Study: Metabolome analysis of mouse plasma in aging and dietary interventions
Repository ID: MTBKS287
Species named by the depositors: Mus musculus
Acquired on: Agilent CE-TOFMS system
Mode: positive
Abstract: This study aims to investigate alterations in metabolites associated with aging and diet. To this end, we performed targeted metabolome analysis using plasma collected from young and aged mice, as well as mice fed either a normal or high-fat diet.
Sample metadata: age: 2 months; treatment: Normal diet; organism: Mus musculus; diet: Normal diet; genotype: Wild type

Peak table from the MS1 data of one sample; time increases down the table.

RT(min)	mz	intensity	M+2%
32.87	66.587	4.5e3	-
32.87	369.296	4.0e3	-
32.91	107.072	3.7e3	-
32.91	429.320	2.5e3	-
32.93	151.089	4.3e3	-
32.93	74.136	2.6e3	-
32.94	385.291	2.7e3	-
32.96	457.353	3.0e3	-
32.99	135.002	6.5e3	-
32.99	84.959	2.6e3	-
33.00	51.106	2.5e3	-
33.04	67.025	3.3e3	-
33.06	64.017	4.4e3	-
33.06	68.017	3.8e3	-
33.07	107.073	3.5e3	-
33.09	83.149	2.9e3	-
33.11	67.257	2.8e3	-
33.13	425.220	6.3e3	-
33.14	116.996	5.7e3	-
33.16	165.059	3.6e3	-
33.17	66.507	5.4e3	-
33.19	68.076	2.7e3	-
33.20	66.024	8.7e3	-
33.20	66.690	4.3e3	-
33.20	68.024	4.0e3	-
33.20	457.347	2.7e3	-
33.24	87.080	2.6e3	-
33.25	457.353	2.7e3	-
33.31	66.912	3.3e3	-
33.31	67.351	2.6e3	-
33.34	67.181	3.4e3	-
33.34	97.216	2.5e3	-
33.35	55.037	1.2e4	-
33.35	66.230	8.1e3	-
33.36	297.245	2.7e3	-
33.38	66.024	8.6e3	-
33.41	66.879	3.5e3	-
33.43	66.516	5.1e3	-
33.43	66.596	4.8e3	-
33.44	66.663	4.2e3	-
33.46	162.991	7.0e3	-
33.46	84.962	3.7e3	-
33.46	111.991	3.2e3	-
33.46	66.983	3.2e3	-
33.49	162.995	3.5e3	-
33.54	65.958	9.5e3	-
33.54	297.239	2.6e3	-
33.56	457.347	2.5e3	-
33.57	116.997	5.2e3	-
33.57	64.984	2.6e3	-
33.58	67.190	3.5e3	-
33.59	66.230	8.0e3	-
33.60	66.181	1.2e4	-
33.60	66.846	3.5e3	-
33.61	165.063	3.8e3	-
33.61	66.954	3.2e3	-
33.63	97.171	7.6e3	-
33.63	66.390	5.9e3	-
33.63	87.042	3.6e3	-
33.64	425.213	6.6e3	-
33.64	66.408	5.7e3	-
33.64	151.089	4.0e3	-
33.65	66.728	4.0e3	-
33.65	267.229	3.0e3	-
33.65	51.106	2.6e3	-
33.66	66.757	3.9e3	-
33.67	66.371	6.2e3	-
33.68	135.002	5.4e3	-
33.68	165.059	4.0e3	-
33.68	87.080	2.9e3	-
33.68	385.291	2.7e3	-
33.70	107.069	3.9e3	-
33.73	297.245	2.6e3	-
33.74	377.330	3.2e3	-
33.75	117.010	2.8e3	-
33.77	66.549	5.1e3	-
33.78	65.995	9.3e3	-
33.79	66.160	1.3e4	-
33.79	66.780	3.7e3	-
33.80	66.681	4.0e3	-
33.80	297.239	2.7e3	-
33.81	457.346	2.7e3	-
33.83	67.021	3.1e3	-
33.86	87.080	2.5e3	-
33.89	66.719	4.0e3	-
33.93	66.691	4.1e3	-
33.93	165.059	3.3e3	-
33.94	66.230	8.6e3	-
33.94	117.006	3.0e3	-
33.95	65.883	1.0e4	-
33.95	66.196	9.7e3	-
33.98	165.063	3.8e3	-
33.98	164.984	2.5e3	-
33.99	74.136	2.5e3	-
34.00	67.295	2.6e3	-
34.03	66.719	3.9e3	-
34.06	297.239	2.7e3	-
34.08	66.610	4.4e3	-
34.09	66.766	3.7e3	-
34.09	64.979	2.9e3	-
